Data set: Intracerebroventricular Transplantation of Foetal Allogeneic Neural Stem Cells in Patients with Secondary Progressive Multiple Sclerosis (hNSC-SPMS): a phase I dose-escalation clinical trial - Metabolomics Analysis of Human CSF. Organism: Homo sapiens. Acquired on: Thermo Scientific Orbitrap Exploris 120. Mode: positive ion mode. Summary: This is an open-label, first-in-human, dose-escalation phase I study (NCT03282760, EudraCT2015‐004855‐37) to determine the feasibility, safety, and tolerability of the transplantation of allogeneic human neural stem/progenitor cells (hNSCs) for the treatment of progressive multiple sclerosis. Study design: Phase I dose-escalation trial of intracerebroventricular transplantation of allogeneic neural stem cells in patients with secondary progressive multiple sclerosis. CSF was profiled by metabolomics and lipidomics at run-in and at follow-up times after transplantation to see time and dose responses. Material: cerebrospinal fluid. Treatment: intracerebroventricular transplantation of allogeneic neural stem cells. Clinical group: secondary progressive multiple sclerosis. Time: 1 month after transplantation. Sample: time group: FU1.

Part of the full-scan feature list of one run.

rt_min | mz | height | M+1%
1.85 | 152.0707 | 7.3e4 | -
1.85 | 215.0915 | 6.1e4 | -
1.85 | 255.1219 | 5.8e4 | -
1.85 | 87.0041 | 4.9e4 | -
1.85 | 223.0938 | 4.4e4 | -
1.85 | 243.1955 | 4.1e4 | -
1.85 | 299.0617 | 3.9e4 | -
1.85 | 213.1418 | 6.2e5 | -
1.85 | 385.2198 | 5.8e5 | -
1.85 | 308.9782 | 5.5e5 | -
1.85 | 269.1723 | 2.9e5 | -
1.85 | 144.0656 | 1.7e5 | -
1.85 | 190.9793 | 1.3e5 | -
1.85 | 555.1763 | 1.2e5 | -
1.85 | 185.0803 | 7.7e4 | -
1.85 | 282.2791 | 7.3e4 | -
1.85 | 147.0309 | 6.1e4 | -
1.85 | 117.9597 | 6.1e4 | -
1.85 | 237.2213 | 4.5e4 | -
1.85 | 279.2319 | 4.4e4 | -
1.86 | 111.5220 | 2.3e5 | -
1.86 | 156.9906 | 1.5e5 | -
1.86 | 160.0788 | 1.2e5 | -
1.86 | 267.1200 | 8.7e4 | -
1.86 | 181.0720 | 6.9e4 | -
1.86 | 102.0916 | 6.5e4 | -
1.86 | 187.0965 | 6.2e4 | -
1.86 | 175.0899 | 5.8e4 | -
1.86 | 448.2907 | 5.5e4 | -
1.86 | 239.2370 | 4.5e4 | -
1.86 | 186.0760 | 3.9e4 | -
1.86 | 94.0452 | 3.2e5 | -
1.86 | 345.2272 | 1.8e5 | -
1.86 | 169.0859 | 7.3e4 | -
1.86 | 114.0551 | 6.8e4 | -
1.86 | 291.1958 | 5.7e4 | -
1.86 | 112.9670 | 4.0e4 | -
1.87 | 100.0759 | 2.5e5 | -
1.87 | 257.1680 | 1.8e5 | -
1.87 | 213.1101 | 9.1e4 | -
1.87 | 152.0473 | 8.9e4 | -
1.87 | 295.1151 | 7.2e4 | -
1.87 | 124.0394 | 6.8e4 | -
1.87 | 111.0393 | 6.6e4 | -
1.87 | 93.5040 | 6.0e4 | -
1.87 | 73.0648 | 5.7e4 | -
1.87 | 194.9751 | 4.6e4 | -
1.87 | 217.9567 | 4.4e4 | -
1.87 | 153.0910 | 4.2e4 | -
1.87 | 115.9643 | 1.5e5 | -
1.87 | 110.0603 | 1.1e5 | -
1.87 | 169.1223 | 9.2e4 | -
1.87 | 157.9885 | 8.8e4 | -
1.87 | 411.0937 | 7.4e4 | -
1.87 | 99.0443 | 4.2e4 | -
1.88 | 111.5193 | 4.1e5 | -
1.88 | 119.0857 | 2.8e5 | -
1.88 | 321.1309 | 2.3e5 | -
1.88 | 380.7369 | 2.1e5 | -
1.88 | 99.0138 | 1.9e5 | -
1.88 | 209.1147 | 7.4e4 | -
1.88 | 281.2475 | 5.9e4 | -
1.88 | 285.2424 | 4.7e4 | -
1.88 | 223.1805 | 4.5e4 | -
1.88 | 204.9668 | 3.7e4 | -
1.88 | 211.1441 | 3.7e5 | -
1.88 | 97.5145 | 2.1e5 | -
1.88 | 90.0085 | 1.4e5 | -
1.88 | 102.5094 | 9.7e4 | -
1.88 | 126.0551 | 7.5e4 | -
1.88 | 225.1459 | 4.8e4 | -
1.88 | 115.0391 | 4.8e4 | -
1.88 | 185.1536 | 4.7e4 | -
1.88 | 283.1532 | 4.3e4 | -
1.89 | 84.0445 | 2.6e5 | -
1.89 | 441.2460 | 2.4e5 | -
1.89 | 194.1151 | 2.1e5 | -
1.89 | 102.0552 | 1.5e5 | -
1.89 | 128.0707 | 9.6e4 | -
1.89 | 283.1149 | 9.0e4 | -
1.89 | 143.1067 | 5.5e4 | -
1.89 | 241.1799 | 5.4e4 | -
1.89 | 126.9721 | 5.0e4 | -
1.89 | 103.5078 | 4.9e4 | -
1.89 | 130.0500 | 4.9e4 | -
1.89 | 341.1572 | 4.7e4 | -
1.89 | 155.9933 | 4.1e4 | -
1.89 | 166.0862 | 3.7e4 | -
1.89 | 118.0864 | 6.9e5 | -
1.89 | 172.1332 | 1.0e5 | -
1.89 | 281.1721 | 9.6e4 | -
1.89 | 84.0809 | 8.2e4 | -
1.89 | 112.5279 | 7.3e4 | -
1.89 | 116.1071 | 6.8e4 | -
1.89 | 155.0703 | 5.4e4 | -
1.89 | 272.2301 | 5.2e4 | -
1.89 | 146.0811 | 5.2e4 | -
1.89 | 178.9907 | 4.8e4 | -
1.89 | 215.1254 | 5.2e5 | -
1.89 | 156.1383 | 2.2e5 | -
1.89 | 217.1798 | 7.3e4 | -
1.89 | 127.0755 | 4.9e4 | -
1.90 | 273.1672 | 3.4e5 | -
1.90 | 99.0138 | 2.7e5 | -
1.90 | 223.1693 | 1.0e5 | -
1.90 | 390.2536 | 9.5e4 | -
1.90 | 251.1853 | 9.3e4 | -
1.90 | 442.7931 | 7.1e4 | -
1.90 | 225.1124 | 5.4e4 | -
1.90 | 157.0131 | 4.4e4 | -
1.90 | 132.0656 | 4.2e4 | -
1.90 | 123.0918 | 4.2e4 | -
1.90 | 130.0863 | 4.1e4 | -
1.90 | 173.0301 | 4.0e4 | -
1.90 | 487.1091 | 3.9e4 | -
1.90 | 562.1286 | 3.8e4 | -
1.90 | 409.7578 | 2.7e5 | -
1.90 | 387.7447 | 2.2e5 | -
1.90 | 431.7710 | 1.8e5 | -
1.90 | 453.7841 | 1.4e5 | -
1.90 | 390.2223 | 1.4e5 | -
1.90 | 109.1014 | 1.4e5 | -
1.90 | 368.2403 | 1.3e5 | -
1.90 | 434.2487 | 1.2e5 | -
1.90 | 368.2091 | 1.2e5 | -
1.90 | 201.1848 | 1.2e5 | -
1.90 | 669.4036 | 1.2e5 | -
1.90 | 265.1045 | 1.2e5 | -
1.90 | 412.2355 | 1.2e5 | -
1.90 | 195.1856 | 1.2e5 | -
1.90 | 407.2801 | 9.2e4 | -
1.90 | 344.2149 | 6.7e4 | -
1.91 | 137.1325 | 2.4e5 | -
1.91 | 153.1274 | 8.5e4 | -
1.91 | 311.1465 | 6.0e4 | -
1.91 | 193.1223 | 3.9e4 | -
1.91 | 123.0554 | 3.8e4 | -
1.91 | 253.1044 | 3.8e4 | -
1.91 | 175.0341 | 3.3e5 | -
1.91 | 441.2461 | 3.0e5 | 20
1.91 | 361.2222 | 2.5e5 | -
1.91 | 445.2775 | 1.4e5 | -
1.91 | 285.2036 | 8.6e4 | -
1.91 | 114.0173 | 7.7e4 | -
1.91 | 235.0939 | 7.2e4 | -
1.91 | 141.0911 | 6.7e4 | -
1.91 | 135.1169 | 6.5e4 | -
1.91 | 311.0091 | 6.2e4 | -
1.91 | 325.1622 | 6.0e4 | -
1.91 | 243.1229 | 4.3e4 | -
1.92 | 448.2907 | 5.5e4 | -
1.92 | 213.1486 | 5.4e4 | -
1.92 | 285.1307 | 4.6e4 | -
1.92 | 151.0753 | 4.2e4 | -
1.92 | 171.0139 | 3.8e5 | -
1.92 | 327.2167 | 1.4e5 | -
1.92 | 110.5188 | 1.3e5 | -
1.92 | 269.1377 | 7.8e4 | -
1.92 | 339.1415 | 5.0e4 | -
1.92 | 159.1128 | 4.0e4 | -
1.93 | 194.0299 | 2.8e5 | -
1.93 | 460.7920 | 2.0e5 | -
1.93 | 438.7787 | 2.0e5 | -
1.93 | 482.8051 | 1.3e5 | -
1.93 | 394.7525 | 1.3e5 | -
1.93 | 585.2711 | 1.2e5 | -
1.93 | 291.1957 | 1.2e5 | -
1.93 | 341.0335 | 1.1e5 | -
1.93 | 309.1308 | 6.7e4 | -
1.93 | 152.9949 | 6.3e4 | -
1.93 | 174.0292 | 6.0e4 | -
1.93 | 116.5243 | 5.6e4 | -
1.93 | 311.2197 | 5.5e4 | -
1.93 | 115.0157 | 5.1e4 | -
1.93 | 281.0996 | 4.7e4 | -
1.93 | 165.0910 | 4.3e4 | -
1.93 | 365.1571 | 3.9e4 | -
1.93 | 153.0546 | 3.3e5 | -
1.93 | 367.2091 | 3.1e5 | -
1.93 | 267.1566 | 2.9e5 | 15
1.93 | 265.0355 | 1.9e5 | -
1.93 | 287.0173 | 1.7e5 | -
1.93 | 90.0085 | 1.6e5 | -
1.93 | 127.1119 | 1.3e5 | -
1.93 | 225.0429 | 1.1e5 | -
1.93 | 145.1223 | 7.4e4 | -
1.93 | 227.1642 | 6.5e4 | -
1.93 | 417.0315 | 6.1e4 | -
1.93 | 223.0938 | 5.8e4 | -
1.93 | 353.1572 | 5.7e4 | -
1.93 | 277.1046 | 5.6e4 | -
1.93 | 291.1203 | 5.5e4 | -
1.93 | 351.1416 | 5.0e4 | -
1.93 | 185.1172 | 4.1e4 | -
1.93 | 345.2272 | 3.0e5 | -
1.93 | 158.0634 | 2.6e5 | -
1.93 | 128.1071 | 6.2e4 | -
1.93 | 313.1621 | 5.6e4 | -
1.93 | 201.1122 | 5.3e4 | -
1.93 | 243.1592 | 3.9e4 | -
1.94 | 90.9768 | 7.0e5 | -
1.94 | 302.0200 | 5.0e5 | -
1.94 | 386.0152 | 3.7e5 | -
1.94 | 166.1121 | 3.2e5 | -
1.94 | 223.9884 | 3.1e5 | -
1.94 | 158.9641 | 3.1e5 | -
1.94 | 159.9692 | 2.4e5 | -
1.94 | 199.1692 | 2.2e5 | -
1.94 | 131.5336 | 1.9e5 | -
1.94 | 283.0304 | 1.7e5 | -
1.94 | 239.1615 | 1.4e5 | -
1.94 | 180.9898 | 1.3e5 | -
1.94 | 139.9880 | 9.5e4 | -
1.94 | 186.9810 | 9.1e4 | -
1.94 | 185.9834 | 8.4e4 | -
1.94 | 252.0463 | 8.1e4 | -
1.94 | 181.9882 | 6.9e4 | -
1.94 | 595.1558 | 5.0e4 | -
1.94 | 239.1280 | 4.9e4 | -
1.94 | 147.0764 | 4.3e4 | -
1.94 | 177.0398 | 6.6e5 | -
1.94 | 150.0445 | 5.8e5 | -
1.94 | 169.0347 | 4.2e5 | -
1.94 | 191.0710 | 3.9e5 | -
1.94 | 192.0506 | 2.4e5 | -
1.94 | 151.0241 | 2.1e5 | -
1.94 | 279.1202 | 2.0e5 | -
1.94 | 172.9563 | 1.9e5 | -
1.94 | 207.0867 | 1.5e5 | -
1.94 | 195.9934 | 1.5e5 | -
1.94 | 174.0400 | 1.1e5 | -
1.94 | 235.1330 | 1.0e5 | -
1.94 | 178.0393 | 8.1e4 | -
1.94 | 274.1649 | 6.8e4 | -
1.94 | 708.1699 | 6.4e4 | -
1.94 | 649.1245 | 5.4e4 | -
1.94 | 174.9534 | 5.4e4 | -
1.94 | 709.1676 | 4.8e4 | 47
1.94 | 151.1117 | 3.9e4 | -
1.94 | 595.1375 | 3.8e4 | -
1.95 | 123.9645 | 1.7e5 | -
1.95 | 131.9743 | 1.7e5 | -
1.95 | 331.2092 | 1.4e5 | -
1.95 | 147.9837 | 1.3e5 | -
1.95 | 269.1386 | 8.6e4 | -
1.95 | 105.9537 | 6.9e4 | -
1.95 | 207.0175 | 6.6e4 | -
1.95 | 160.0968 | 5.4e4 | -
1.95 | 362.2256 | 5.2e4 | -
1.95 | 337.1258 | 4.4e4 | -
1.95 | 145.9792 | 4.3e4 | -
1.95 | 121.9663 | 2.5e5 | -
1.95 | 107.0705 | 2.1e5 | -
1.95 | 371.2404 | 2.1e5 | -
1.95 | 467.7998 | 1.6e5 | -
1.95 | 349.2585 | 1.4e5 | -
1.95 | 295.2268 | 1.4e5 | -
1.95 | 470.2774 | 1.3e5 | -
1.95 | 702.2141 | 1.2e5 | -
1.95 | 313.2375 | 9.0e4 | -
1.95 | 331.2480 | 8.6e4 | -
1.95 | 251.1251 | 8.3e4 | -
1.95 | 293.1358 | 8.1e4 | -
1.95 | 281.1357 | 6.4e4 | -
1.95 | 337.1622 | 5.7e4 | -
1.95 | 386.9422 | 5.5e4 | -
1.95 | 364.9602 | 5.5e4 | -
1.95 | 309.1672 | 5.1e4 | -
1.95 | 490.3147 | 4.6e4 | -
1.96 | 345.2272 | 1.8e5 | -
1.96 | 445.7865 | 1.7e5 | -
1.96 | 423.7736 | 1.5e5 | -
1.96 | 269.2112 | 1.3e5 | -
1.96 | 448.2644 | 1.1e5 | -
1.96 | 89.0598 | 9.0e4 | -
1.96 | 207.0991 | 8.7e4 | -
1.96 | 247.2268 | 8.3e4 | -
1.96 | 443.3090 | 6.3e4 | -
1.96 | 192.1747 | 6.1e4 | -
1.96 | 171.1015 | 5.9e4 | -
1.96 | 111.9685 | 5.5e4 | -
1.96 | 239.0888 | 4.9e4 | -
1.96 | 197.1171 | 4.3e4 | -
1.96 | 243.1955 | 3.8e4 | -
1.96 | 177.1274 | 5.4e5 | -
1.96 | 367.2091 | 3.7e5 | 20
1.96 | 520.1391 | 1.4e5 | -
1.96 | 159.1168 | 1.3e5 | -
1.96 | 556.1726 | 7.9e4 | -
1.96 | 237.1095 | 7.0e4 | -
1.96 | 215.1279 | 5.9e4 | -
1.96 | 101.0963 | 5.5e4 | -
1.97 | 110.5219 | 5.9e5 | -
1.97 | 109.0226 | 4.1e5 | -
1.97 | 327.2167 | 2.4e5 | -
1.97 | 207.1591 | 2.3e5 | -
1.97 | 267.1201 | 1.2e5 | -
1.97 | 303.0584 | 8.0e4 | -
1.97 | 537.1498 | 6.3e4 | -
1.97 | 211.1692 | 6.1e4 | -
1.97 | 291.1950 | 6.1e4 | -
1.97 | 227.1280 | 4.9e4 | -
1.97 | 381.1885 | 4.2e4 | -
1.97 | 251.1617 | 3.2e5 | -
1.97 | 109.5218 | 2.4e5 | -
1.97 | 88.5092 | 1.4e5 | -
1.97 | 103.9555 | 1.1e5 | -
1.97 | 77.9987 | 1.1e5 | -
1.97 | 331.2170 | 8.7e4 | -
1.97 | 223.1302 | 7.1e4 | -
1.97 | 427.2207 | 6.3e4 | -
1.97 | 158.0812 | 4.3e4 | -
1.97 | 90.0551 | 3.7e4 | -
1.98 | 73.0468 | 2.5e5 | -
1.98 | 91.0575 | 1.7e5 | -
1.98 | 520.3401 | 1.1e5 | -
1.98 | 131.0887 | 1.1e5 | -
1.98 | 249.1097 | 8.5e4 | -
1.98 | 540.8473 | 7.0e4 | -
1.98 | 259.1541 | 5.6e4 | -
1.98 | 111.0806 | 4.1e4 | -
1.98 | 183.1379 | 4.0e4 | -
1.98 | 119.5231 | 3.9e4 | -
1.98 | 233.0785 | 3.0e5 | -
1.98 | 179.0637 | 1.6e5 | -
1.98 | 217.0811 | 1.2e5 | -
1.98 | 336.3262 | 9.1e4 | 28
1.98 | 187.1263 | 5.5e4 | -
1.98 | 521.3117 | 5.2e4 | -
1.98 | 499.2988 | 5.1e4 | -
1.98 | 183.0781 | 2.6e5 | -
1.98 | 99.0139 | 2.5e5 | -
1.98 | 237.0440 | 2.1e5 | -
1.98 | 139.0754 | 1.4e5 | -
1.98 | 68.9935 | 9.7e4 | -
1.98 | 474.8077 | 9.6e4 | -
1.98 | 703.2145 | 9.1e4 | 56
1.98 | 496.8210 | 9.0e4 | -
1.98 | 129.1275 | 8.7e4 | -
1.98 | 365.1934 | 6.9e4 | -
1.98 | 631.1925 | 6.6e4 | -
1.98 | 477.2854 | 5.9e4 | -
1.98 | 213.1849 | 5.7e4 | -
1.98 | 335.1465 | 4.9e4 | -
1.98 | 379.1728 | 4.6e4 | -
1.98 | 155.9933 | 4.6e4 | -
1.98 | 349.1622 | 4.4e4 | -
1.98 | 253.1772 | 4.3e4 | -
1.98 | 268.0632 | 4.1e4 | -
1.98 | 393.1884 | 4.0e4 | -
1.98 | 109.5242 | 3.9e4 | -
1.99 | 115.0731 | 3.0e5 | -
1.99 | 230.2478 | 2.8e5 | -
1.99 | 350.2227 | 2.8e5 | -
1.99 | 452.7947 | 9.2e4 | -
1.99 | 383.2042 | 7.8e4 | -
1.99 | 307.1514 | 7.6e4 | -
1.99 | 309.2038 | 6.4e4 | -
1.99 | 455.2722 | 5.2e4 | -
1.99 | 179.1063 | 5.0e4 | -
1.99 | 162.9070 | 3.9e4 | -
1.99 | 303.1204 | 3.9e4 | -
1.99 | 222.1464 | 9.5e4 | -
1.99 | 430.7812 | 6.1e4 | -
1.99 | 241.1435 | 5.0e4 | -
1.99 | 73.5318 | 3.8e4 | -
2.00 | 161.0961 | 4.7e5 | -
2.00 | 110.5205 | 1.4e5 | -
2.00 | 272.2584 | 1.1e5 | -
2.00 | 295.1514 | 1.1e5 | -
2.00 | 521.1356 | 9.2e4 | -
2.00 | 99.0807 | 8.9e4 | -
2.00 | 288.2533 | 8.5e4 | -
2.00 | 323.1465 | 7.6e4 | -
2.00 | 297.1671 | 7.0e4 | -
2.00 | 179.1066 | 6.8e4 | -
2.00 | 200.1644 | 4.6e4 | -
2.00 | 151.1230 | 4.2e5 | -
2.00 | 369.2636 | 1.6e5 | 24
2.00 | 229.2162 | 1.1e5 | -
2.00 | 595.2225 | 6.4e4 | -
2.00 | 241.1798 | 4.9e4 | -
2.01 | 226.1802 | 6.7e5 | -
2.01 | 300.2897 | 5.8e5 | 19
2.01 | 244.1907 | 5.5e5 | 12
2.01 | 628.1952 | 5.1e5 | 48
2.01 | 266.1727 | 4.0e5 | -
2.01 | 554.1762 | 2.8e5 | -
2.01 | 145.1336 | 1.8e5 | -
2.01 | 230.1056 | 8.8e4 | -
2.01 | 229.1437 | 8.4e4 | -
2.01 | 132.5313 | 7.6e4 | -
2.01 | 544.3457 | 7.0e4 | -
2.01 | 305.1359 | 5.7e4 | -
2.01 | 385.1834 | 5.2e4 | -
2.01 | 152.0165 | 4.9e4 | -
2.01 | 361.0796 | 4.4e5 | -
2.01 | 422.3114 | 2.3e5 | -
2.01 | 250.6188 | 6.8e4 | -
2.01 | 495.2543 | 4.6e4 | -
